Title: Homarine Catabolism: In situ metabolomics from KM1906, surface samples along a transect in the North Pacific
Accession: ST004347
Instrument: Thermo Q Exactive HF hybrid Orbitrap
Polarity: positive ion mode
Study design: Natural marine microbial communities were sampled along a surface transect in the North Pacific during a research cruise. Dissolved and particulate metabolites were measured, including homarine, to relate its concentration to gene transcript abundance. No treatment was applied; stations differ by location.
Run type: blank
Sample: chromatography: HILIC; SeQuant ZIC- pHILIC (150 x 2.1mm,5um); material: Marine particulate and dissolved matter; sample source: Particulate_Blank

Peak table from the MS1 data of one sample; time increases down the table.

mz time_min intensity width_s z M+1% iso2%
498.951 16.31 5.9e4 59 - - -
142.048 16.31 5.1e4 72 - - -
89.108 16.31 4.4e4 42 - - -
227.260 16.31 4.4e4 25 - - -
87.056 16.31 2.6e4 7 - - -
153.091 16.31 2.5e4 7 - - -
80.980 16.33 3.6e4 72 - - -
186.185 16.33 3.3e4 14 - - -
116.953 16.33 3.2e4 11 - - -
60.067 16.34 2.9e4 29 - - -
198.185 16.34 2.5e4 7 - - -
272.143 16.34 2.4e4 11 - - -
115.123 16.36 6.9e4 107 - - -
343.154 16.36 3.8e4 67 - - -
353.937 16.36 3.6e4 24 - - -
219.989 16.36 3.0e4 15 - - -
130.086 16.36 2.9e4 43 - - -
229.199 16.36 2.9e4 9 - - -
167.154 16.36 2.7e4 11 - - -
242.020 16.37 5.8e4 52 - - -
228.019 16.37 2.8e4 12 - - -
438.998 16.39 4.9e4 12 - - -
183.034 16.39 3.7e4 12 - - -
104.050 16.39 3.5e4 14 - - -
65.012 16.39 2.4e4 14 - - -
112.051 16.40 4.3e4 14 - - -
278.995 16.40 3.8e4 44 - - -
93.041 16.40 2.8e4 33 - - -
304.993 16.40 2.3e4 5 - - -
336.326 16.42 4.1e4 24 - - -
302.998 16.42 2.9e4 5 - - -
215.164 16.43 3.5e4 18 - - -
73.065 16.43 3.2e4 20 - - -
96.056 16.43 2.9e4 8 - - -
188.924 16.43 2.6e4 5 - - -
157.134 16.43 2.5e4 15 - - -
212.165 16.43 2.4e4 7 - - -
89.060 16.45 3.3e4 11 - - -
142.996 16.45 2.9e4 25 - - -
217.007 16.46 3.5e4 34 - - -
144.031 16.46 3.5e4 16 - - -
141.014 16.46 3.0e4 22 - - -
77.039 16.48 4.9e4 16 - - -
109.102 16.48 4.4e4 44 - - -
201.001 16.48 3.2e4 19 - - -
647.884 16.49 4.0e4 8 - - -
503.913 16.49 3.5e4 16 - - -
230.085 16.49 3.5e4 24 - - -
242.996 16.49 3.3e4 10 - - -
101.060 16.49 2.9e4 9 - - -
360.181 16.49 2.6e4 5 - - -
122.072 16.49 2.6e4 9 - - -
145.934 16.51 4.6e4 7 - - -
143.040 16.51 3.4e4 15 - - -
123.395 16.51 3.3e4 13 - - -
214.971 16.51 2.9e4 12 - - -
99.988 16.51 2.8e4 15 - - -
223.021 16.51 2.8e4 8 - - -
99.067 16.51 2.5e4 15 - - -
81.521 16.51 2.4e4 14 - - -
101.028 16.52 4.7e4 29 - - -
329.965 16.52 3.6e4 98 - - -
353.981 16.52 2.6e4 9 - - -
290.269 16.57 2.9e4 20 - - -
543.942 16.57 2.8e4 8 - - -
314.966 16.57 2.6e4 10 - - -
98.097 16.57 2.5e4 27 - - -
98.985 16.58 2.7e4 9 - - -
115.956 16.58 2.5e4 8 - - -
243.017 16.60 3.4e4 23 - - -
84.056 16.60 2.4e4 4 - - -
164.136 16.60 2.3e4 6 - - -
143.011 16.61 9.4e4 456 - - -
118.123 16.61 4.1e4 143 - - -
192.954 16.61 3.1e4 38 - - -
208.127 16.61 3.0e4 7 - - -
316.000 16.63 2.8e4 23 - - -
202.997 16.63 2.7e4 5 - - -
83.038 16.64 5.9e4 6 - - -
438.998 16.64 3.5e4 8 - - -
140.015 16.64 2.8e4 7 - - -
104.050 16.64 2.7e4 5 - - -
108.081 16.64 2.4e4 7 - - -
212.986 16.66 5.8e4 39 - - -
416.979 16.66 4.4e4 50 - - -
289.985 16.66 2.3e4 8 - - -
343.296 16.67 4.5e4 50 - - -
302.998 16.67 3.8e4 7 - - -
167.107 16.67 3.2e4 13 - - -
93.041 16.67 3.0e4 6 - - -
98.978 16.67 2.7e4 44 - - -
213.973 16.67 2.6e4 5 - - -
93.045 16.67 2.4e4 6 - - -
167.154 16.67 2.4e4 6 - - -
649.884 16.69 2.5e4 14 - - -
159.008 16.70 3.5e4 23 - - -
502.915 16.70 2.8e4 11 - - -
424.264 16.72 4.3e4 80 - - -
536.166 16.72 2.9e4 8 - - -
262.050 16.73 3.8e4 30 - - -
